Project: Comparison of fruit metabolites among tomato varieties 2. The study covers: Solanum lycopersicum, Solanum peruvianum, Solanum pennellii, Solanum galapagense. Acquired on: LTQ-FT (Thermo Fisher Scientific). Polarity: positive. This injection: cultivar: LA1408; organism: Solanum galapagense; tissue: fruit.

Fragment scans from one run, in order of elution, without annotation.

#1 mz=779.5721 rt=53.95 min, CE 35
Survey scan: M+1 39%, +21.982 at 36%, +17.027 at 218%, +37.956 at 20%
M/Z:
761.101, 523.267, 617.711, 503.420, 727.065, 497.261, 657.785, 665.614, 628.899, 286.032, 723.690, 504.671, 251.304, 569.484, 712.710, 341.389, 598.437, 766.599, 500.353, 479.724, 620.356, 449.953, 725.806, 353.031, 329.326, 303.025, 335.173, 524.311
height:
100, 80, 77, 42, 36, 33, 32, 31, 30, 25, 18, 18, 18, 16, 16, 15, 13, 13, 12, 11, 11, 10, 10, 10, 8, 7, 6, 6

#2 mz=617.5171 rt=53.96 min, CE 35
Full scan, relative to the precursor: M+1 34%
M/Z:
599.426, 525.423, 543.434, 505.331, 533.524, 337.353, 507.515, 519.518, 339.386, 561.484, 491.382, 335.302
height:
100, 27, 21, 8, 8, 7, 7, 6, 6, 6, 5, 5

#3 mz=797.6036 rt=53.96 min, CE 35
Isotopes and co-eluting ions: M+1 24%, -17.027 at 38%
M/Z:
555.249, 618.547, 498.888, 497.403, 600.263, 319.283, 499.518, 361.406, 553.338, 758.222, 669.340, 391.134, 726.101, 738.163, 662.236, 554.631, 379.922, 617.502, 681.431, 387.154, 745.106, 335.223, 559.628, 320.388, 779.287, 479.370, 541.318, 476.378
height:
100, 100, 71, 63, 55, 45, 30, 30, 27, 27, 26, 24, 23, 21, 19, 19, 18, 18, 17, 16, 15, 15, 13, 12, 12, 12, 11, 11

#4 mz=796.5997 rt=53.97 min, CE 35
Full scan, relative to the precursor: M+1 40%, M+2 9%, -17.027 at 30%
M/Z:
617.289, 737.404, 599.364, 553.375, 337.310, 619.226, 463.314, 407.173, 758.278, 479.224, 613.432, 655.319, 393.362, 696.294, 319.389, 480.237, 761.050, 499.391, 516.303, 767.704, 411.789, 701.944, 768.474, 547.024, 718.206, 759.438, 535.297, 684.386
height:
100, 51, 39, 31, 23, 17, 11, 11, 10, 10, 9, 7, 7, 7, 6, 6, 6, 6, 6, 6, 6, 6, 6, 5, 5, 5, 5, 4

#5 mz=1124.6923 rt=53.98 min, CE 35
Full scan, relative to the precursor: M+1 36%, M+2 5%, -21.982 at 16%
M/Z:
1066.573, 1065.580, 1106.561, 1105.593, 995.555
height:
100, 34, 25, 7, 7

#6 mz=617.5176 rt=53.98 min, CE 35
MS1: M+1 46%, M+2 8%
M/Z:
599.410, 525.481, 543.434, 505.391, 533.455, 519.415, 337.331, 339.373, 581.590, 507.517, 561.542, 335.382, 491.423
height:
100, 20, 18, 9, 8, 7, 5, 5, 5, 5, 5, 4, 4

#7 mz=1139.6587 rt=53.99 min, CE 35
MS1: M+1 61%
M/Z:
1081.545, 1121.583, 1010.492, 1111.601, 1082.632
height:
100, 40, 5, 4, 4

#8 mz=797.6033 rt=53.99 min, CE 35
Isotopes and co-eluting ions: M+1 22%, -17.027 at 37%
M/Z:
618.418, 555.296, 499.154, 317.278, 497.106, 319.382, 445.415, 553.310, 337.232, 379.344, 738.353, 263.248, 502.351, 759.497, 479.270, 537.096, 669.215, 554.596, 332.144, 535.264, 711.348, 556.200, 338.335, 613.493, 439.071, 710.666, 305.931, 401.038
height:
100, 88, 85, 44, 41, 39, 32, 30, 29, 25, 22, 20, 20, 18, 18, 17, 14, 14, 13, 13, 11, 10, 10, 10, 10, 10, 10, 9

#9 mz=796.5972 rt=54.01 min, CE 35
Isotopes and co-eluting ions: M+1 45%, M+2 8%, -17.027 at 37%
M/Z:
617.403, 737.236, 599.369, 758.489, 761.441, 618.015, 410.109, 337.309, 768.896, 750.451, 764.098, 704.625, 570.173, 585.397, 733.529, 633.671, 409.378, 715.681, 520.339, 335.381, 381.330, 553.357, 637.189
height:
100, 22, 20, 15, 11, 11, 8, 7, 7, 6, 6, 6, 6, 6, 5, 5, 5, 5, 4, 4, 4, 4, 4

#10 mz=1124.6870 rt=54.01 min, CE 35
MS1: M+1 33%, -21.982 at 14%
M/Z:
1066.567, 1065.574, 1106.610, 1105.749, 995.531
height:
100, 36, 24, 12, 7

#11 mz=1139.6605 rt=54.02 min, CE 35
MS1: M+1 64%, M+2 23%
M/Z:
1081.576, 1121.554
height:
100, 38

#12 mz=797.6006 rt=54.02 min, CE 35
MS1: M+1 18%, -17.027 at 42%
M/Z:
618.583, 499.138, 555.260, 738.365, 335.329, 337.316, 617.723, 501.861, 758.760, 445.672, 731.215, 554.614, 359.239, 394.031, 497.411, 761.761, 577.170, 575.547, 356.287, 600.548, 458.227, 379.061, 760.230, 716.259, 521.401, 479.132, 309.290, 391.102
height:
100, 75, 57, 54, 42, 37, 29, 28, 27, 24, 24, 23, 23, 22, 21, 21, 17, 15, 15, 14, 14, 13, 13, 13, 12, 12, 11, 10

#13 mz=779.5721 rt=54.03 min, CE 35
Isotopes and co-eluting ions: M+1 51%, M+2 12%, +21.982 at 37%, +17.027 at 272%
M/Z:
617.273, 499.721, 455.519, 503.398, 725.453, 458.245, 497.405, 587.727, 761.562, 405.404, 697.276, 736.221, 483.452, 722.705, 574.907, 565.281, 699.018, 363.334, 645.187, 502.143, 574.142, 621.310, 407.378, 599.332, 481.429, 603.309, 445.147, 456.492
height:
100, 38, 28, 26, 23, 20, 20, 19, 19, 16, 15, 14, 14, 13, 12, 10, 10, 10, 9, 9, 9, 7, 7, 7, 6, 6, 4, 4

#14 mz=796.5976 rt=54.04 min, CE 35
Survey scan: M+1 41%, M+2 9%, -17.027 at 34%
M/Z:
617.584, 737.262, 599.491, 758.504, 499.319, 337.294, 779.151, 589.522, 761.182, 436.304, 335.170, 562.560, 572.603, 639.764, 492.956, 634.868, 665.457, 538.496, 553.132, 655.608, 621.628, 518.267, 768.188, 421.072, 548.988, 515.121, 519.341
height:
100, 53, 51, 16, 15, 13, 13, 13, 12, 12, 11, 10, 10, 9, 9, 8, 8, 8, 8, 6, 6, 6, 6, 5, 5, 4, 4

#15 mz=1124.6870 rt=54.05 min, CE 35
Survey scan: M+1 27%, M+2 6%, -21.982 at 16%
M/Z:
1066.646, 1065.780, 1106.650, 1105.820, 995.650, 1038.660, 1096.614
height:
100, 33, 28, 7, 7, 4, 4

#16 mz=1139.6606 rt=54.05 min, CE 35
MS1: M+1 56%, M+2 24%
M/Z:
1081.540, 1121.563, 1010.551
height:
100, 39, 5

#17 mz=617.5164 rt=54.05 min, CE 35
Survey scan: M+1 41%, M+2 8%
M/Z:
599.466, 525.443, 543.427, 505.361, 519.466, 339.370, 533.404, 581.517, 337.305, 335.222, 561.577, 491.343, 547.496
height:
100, 23, 20, 10, 8, 8, 8, 6, 6, 6, 5, 5, 5

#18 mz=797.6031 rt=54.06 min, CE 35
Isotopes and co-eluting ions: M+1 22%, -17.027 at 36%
M/Z:
499.206, 618.661, 600.403, 555.068, 337.238, 334.991, 478.710, 548.677, 497.156, 553.331, 780.880, 597.481, 317.309, 617.750, 631.942, 602.334, 424.285, 359.402, 669.035, 451.250, 490.080, 680.328, 762.746, 408.958, 722.968, 516.035, 730.788, 635.558
height:
100, 72, 56, 51, 48, 35, 35, 33, 33, 31, 29, 29, 25, 25, 23, 20, 20, 19, 17, 17, 16, 16, 15, 15, 15, 15, 15, 14

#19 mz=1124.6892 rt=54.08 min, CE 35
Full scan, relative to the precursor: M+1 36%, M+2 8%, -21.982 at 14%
M/Z:
1066.621, 1106.587, 1065.637, 995.515, 1105.715
height:
100, 24, 24, 7, 6

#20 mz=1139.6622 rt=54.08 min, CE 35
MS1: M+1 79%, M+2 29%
M/Z:
1081.529, 1121.560, 1010.470
height:
100, 41, 4

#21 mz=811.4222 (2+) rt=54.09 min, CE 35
M/Z:
736.777, 680.394, 737.500, 788.542, 1165.507, 722.877, 666.273, 793.581, 1164.611, 1222.529, 1066.418, 1166.574, 728.051, 681.398, 995.469, 794.350, 994.367
height:
100, 60, 34, 24, 20, 14, 10, 9, 8, 8, 7, 7, 6, 5, 4, 4, 4

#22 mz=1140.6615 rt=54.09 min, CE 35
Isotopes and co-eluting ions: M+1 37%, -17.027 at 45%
M/Z:
1082.552, 1081.531, 1122.602, 1121.585, 1011.526
height:
100, 78, 38, 29, 4

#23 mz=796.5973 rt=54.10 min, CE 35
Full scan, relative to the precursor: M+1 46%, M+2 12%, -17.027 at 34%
M/Z:
617.471, 737.353, 553.247, 703.279, 599.396, 500.380, 571.976, 689.106, 665.094, 778.469, 478.295, 758.471, 391.450, 604.242, 300.936, 642.535, 655.390, 468.146, 750.497, 659.968, 554.103, 540.424, 738.321, 335.406, 780.534, 513.352, 499.479, 403.460
height:
100, 77, 27, 26, 24, 19, 17, 17, 14, 13, 13, 12, 12, 12, 11, 9, 8, 8, 8, 7, 6, 6, 6, 6, 6, 5, 5, 5

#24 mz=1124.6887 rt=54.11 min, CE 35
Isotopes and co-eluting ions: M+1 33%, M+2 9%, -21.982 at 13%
M/Z:
1066.632, 1065.788, 1106.660, 995.574, 1105.777
height:
100, 34, 25, 8, 8

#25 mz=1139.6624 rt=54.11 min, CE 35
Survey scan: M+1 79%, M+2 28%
M/Z:
1081.569, 1121.596, 1010.602
height:
100, 39, 5

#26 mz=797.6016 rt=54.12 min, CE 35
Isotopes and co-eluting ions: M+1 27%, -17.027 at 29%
M/Z:
618.431, 499.274, 778.594, 738.390, 553.994, 555.190, 594.797, 762.251, 319.398, 469.331, 503.269, 600.553, 597.421, 779.555, 537.394, 549.167, 253.310, 754.034, 241.066, 475.992, 474.305, 603.447, 621.391, 336.228, 773.708, 283.324, 378.236, 516.473
height:
100, 37, 31, 31, 27, 24, 24, 20, 18, 17, 17, 17, 16, 16, 15, 14, 13, 13, 13, 13, 12, 12, 11, 11, 10, 10, 9, 9

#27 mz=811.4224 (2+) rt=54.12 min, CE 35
M/Z:
736.793, 680.208, 737.468, 788.541, 1165.496, 681.059, 793.731, 666.132, 722.818, 1164.604, 1166.631, 1222.468, 1066.448, 723.461, 617.568, 1221.565, 728.179, 794.592, 666.865
height:
100, 46, 35, 24, 18, 17, 16, 14, 12, 9, 8, 7, 7, 6, 6, 5, 5, 5, 4

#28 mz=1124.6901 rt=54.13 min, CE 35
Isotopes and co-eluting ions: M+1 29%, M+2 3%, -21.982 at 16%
M/Z:
1066.607, 1065.651, 1106.565, 1105.589, 995.519, 1038.712
height:
100, 42, 26, 9, 8, 4

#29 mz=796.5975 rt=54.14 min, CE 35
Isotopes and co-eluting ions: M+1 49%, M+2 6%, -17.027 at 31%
M/Z:
617.470, 737.356, 474.362, 553.042, 758.389, 516.718, 599.541, 764.650, 528.534, 475.192, 415.360, 761.345, 746.332, 632.426, 293.261, 377.989, 518.155, 335.071, 554.430, 571.050, 539.271, 613.810, 518.873, 671.432, 522.945, 526.194, 703.849, 323.110
height:
100, 65, 39, 38, 25, 20, 19, 17, 12, 11, 11, 11, 10, 9, 8, 8, 7, 7, 7, 7, 7, 6, 6, 6, 6, 6, 5, 5

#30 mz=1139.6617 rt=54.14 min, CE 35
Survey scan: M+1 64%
M/Z:
1081.579, 1121.605, 1010.523, 1082.569
height:
100, 39, 5, 5

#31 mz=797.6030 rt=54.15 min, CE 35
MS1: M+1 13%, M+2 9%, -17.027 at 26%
M/Z:
618.588, 779.921, 499.416, 475.415, 738.316, 758.710, 319.223, 556.455, 661.991, 753.625, 765.452, 617.528, 555.178, 517.342, 757.689, 715.268, 761.421, 737.407, 657.769, 460.693, 639.526, 553.712, 587.095, 659.161, 273.317, 767.096, 300.289, 409.422
height:
100, 51, 44, 44, 38, 36, 33, 27, 26, 26, 26, 22, 20, 19, 17, 17, 17, 14, 14, 13, 13, 13, 12, 12, 11, 11, 11, 10

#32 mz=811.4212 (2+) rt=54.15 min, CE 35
M/Z:
736.724, 680.237, 737.399, 722.936, 788.381, 1165.502, 666.242, 680.971, 793.580, 1222.454, 1066.544, 1164.691, 1166.577, 667.030, 789.026, 617.500, 1221.384, 728.546, 794.325
height:
100, 53, 42, 21, 21, 19, 17, 16, 12, 10, 9, 9, 8, 6, 6, 5, 5, 5, 4

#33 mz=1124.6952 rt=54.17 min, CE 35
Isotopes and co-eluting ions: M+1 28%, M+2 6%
M/Z:
1066.568, 1106.491, 1065.659, 995.697
height:
100, 28, 16, 5

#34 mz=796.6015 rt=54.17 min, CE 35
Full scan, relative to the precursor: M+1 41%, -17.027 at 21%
M/Z:
737.211, 617.462, 553.385, 475.358, 609.290, 780.744, 562.757, 737.868, 761.244, 758.364, 579.057, 558.797, 778.447, 337.164, 398.915, 599.459, 519.285, 335.227, 671.349, 575.183, 750.791, 355.116, 430.903, 387.271, 730.395, 515.336, 347.196, 695.079
height:
100, 71, 63, 35, 23, 22, 18, 18, 18, 15, 14, 14, 14, 13, 13, 12, 11, 10, 10, 9, 8, 7, 7, 7, 6, 6, 6, 6

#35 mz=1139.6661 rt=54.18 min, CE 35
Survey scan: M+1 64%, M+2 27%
M/Z:
1081.543, 1121.601
height:
100, 41

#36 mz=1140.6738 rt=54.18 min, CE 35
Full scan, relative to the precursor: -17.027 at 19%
M/Z:
1082.577, 1081.562, 1122.613, 1121.605, 1011.505
height:
100, 55, 38, 20, 5

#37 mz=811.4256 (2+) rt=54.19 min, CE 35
M/Z:
736.788, 680.276, 737.505, 788.544, 1165.504, 681.016, 722.829, 666.159, 1222.581, 794.152, 1164.456, 1066.448, 1166.526, 793.301, 666.872, 995.344, 1221.546, 802.214
height:
100, 56, 39, 26, 19, 13, 13, 11, 10, 8, 7, 7, 7, 6, 6, 5, 4, 4

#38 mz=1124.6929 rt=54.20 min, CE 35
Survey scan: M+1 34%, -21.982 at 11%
M/Z:
1066.601, 1065.712, 1106.715, 1106.090, 995.580
height:
100, 21, 21, 8, 7

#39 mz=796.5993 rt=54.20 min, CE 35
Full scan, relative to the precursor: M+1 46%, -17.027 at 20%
M/Z:
737.288, 617.455, 667.918, 599.550, 489.225, 761.468, 574.878, 470.048, 474.996, 764.832, 474.315, 648.248, 680.645, 583.311, 779.163, 672.953, 780.069, 645.623, 762.375, 758.380, 514.254, 527.336, 715.308, 271.303, 371.341, 506.211, 781.455, 613.388
height:
100, 50, 36, 26, 18, 17, 16, 14, 14, 13, 12, 10, 9, 8, 8, 8, 8, 7, 7, 6, 6, 6, 6, 6, 6, 6, 6, 6

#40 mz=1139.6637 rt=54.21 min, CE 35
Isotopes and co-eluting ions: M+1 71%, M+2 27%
M/Z:
1081.537, 1121.591, 1082.586
height:
100, 38, 5

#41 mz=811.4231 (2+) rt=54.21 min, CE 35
M/Z:
736.804, 680.255, 737.420, 788.504, 1165.490, 680.944, 666.500, 723.114, 1066.525, 794.000, 1164.503, 1166.491, 727.923, 1222.556, 665.878, 793.233, 1065.398, 802.128, 1221.803, 995.429, 738.083
height:
100, 52, 31, 28, 18, 16, 14, 12, 11, 11, 8, 7, 7, 7, 6, 6, 6, 5, 5, 5, 5

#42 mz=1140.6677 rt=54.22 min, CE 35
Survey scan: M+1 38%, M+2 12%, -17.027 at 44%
M/Z:
1081.621, 1082.574, 1121.599, 1122.550, 1010.524
height:
100, 73, 37, 30, 4

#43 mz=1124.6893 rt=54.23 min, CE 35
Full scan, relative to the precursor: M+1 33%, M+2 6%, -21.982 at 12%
M/Z:
1066.643, 1106.639, 1065.847, 995.556, 1105.892, 1096.558, 1038.604
height:
100, 26, 25, 8, 6, 5, 4

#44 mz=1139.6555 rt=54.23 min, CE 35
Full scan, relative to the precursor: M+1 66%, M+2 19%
M/Z:
1081.559, 1121.599
height:
100, 41

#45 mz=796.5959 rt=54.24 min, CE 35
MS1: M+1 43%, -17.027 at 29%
M/Z:
737.286, 617.348, 779.038, 567.669, 599.643, 502.372, 761.109, 668.145, 474.368, 655.138, 778.220, 758.367, 750.603, 534.374, 696.211, 738.984, 467.537, 475.434, 491.369, 639.311, 676.117, 612.908
height:
100, 59, 16, 14, 13, 12, 11, 10, 8, 8, 8, 7, 7, 6, 6, 6, 5, 5, 5, 5, 4, 4

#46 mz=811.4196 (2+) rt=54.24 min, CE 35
M/Z:
736.890, 680.234, 1165.578, 680.964, 788.385, 722.773, 666.165, 1066.483, 1222.580, 789.092, 727.970, 723.487, 793.843, 1164.512, 666.930, 1166.632, 737.983
height:
100, 40, 18, 14, 11, 10, 8, 8, 8, 7, 7, 6, 5, 5, 5, 5, 4

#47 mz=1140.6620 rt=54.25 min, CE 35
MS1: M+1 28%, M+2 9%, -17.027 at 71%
M/Z:
1082.541, 1081.545, 1122.537, 1121.541
height:
100, 68, 41, 25

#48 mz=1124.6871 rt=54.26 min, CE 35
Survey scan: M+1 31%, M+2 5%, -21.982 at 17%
M/Z:
1066.583, 1106.486, 1065.585, 995.593, 1067.650
height:
100, 27, 17, 6, 4

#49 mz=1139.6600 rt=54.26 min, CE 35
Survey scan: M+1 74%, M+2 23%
M/Z:
1081.579, 1121.577
height:
100, 40

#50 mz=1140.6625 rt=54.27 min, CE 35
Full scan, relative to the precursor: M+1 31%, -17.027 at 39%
M/Z:
1082.570, 1081.545, 1122.628, 1121.704
height:
100, 60, 37, 24

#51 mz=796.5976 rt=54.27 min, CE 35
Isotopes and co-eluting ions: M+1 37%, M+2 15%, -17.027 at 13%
M/Z:
737.236, 617.392, 463.201, 758.407, 489.686, 660.303, 599.471, 530.346, 454.941, 563.748, 574.501, 753.154, 469.420, 537.240, 746.635, 682.600, 472.429, 237.223, 761.565
height:
100, 61, 19, 16, 12, 12, 10, 10, 10, 9, 8, 7, 6, 6, 6, 6, 6, 5, 5
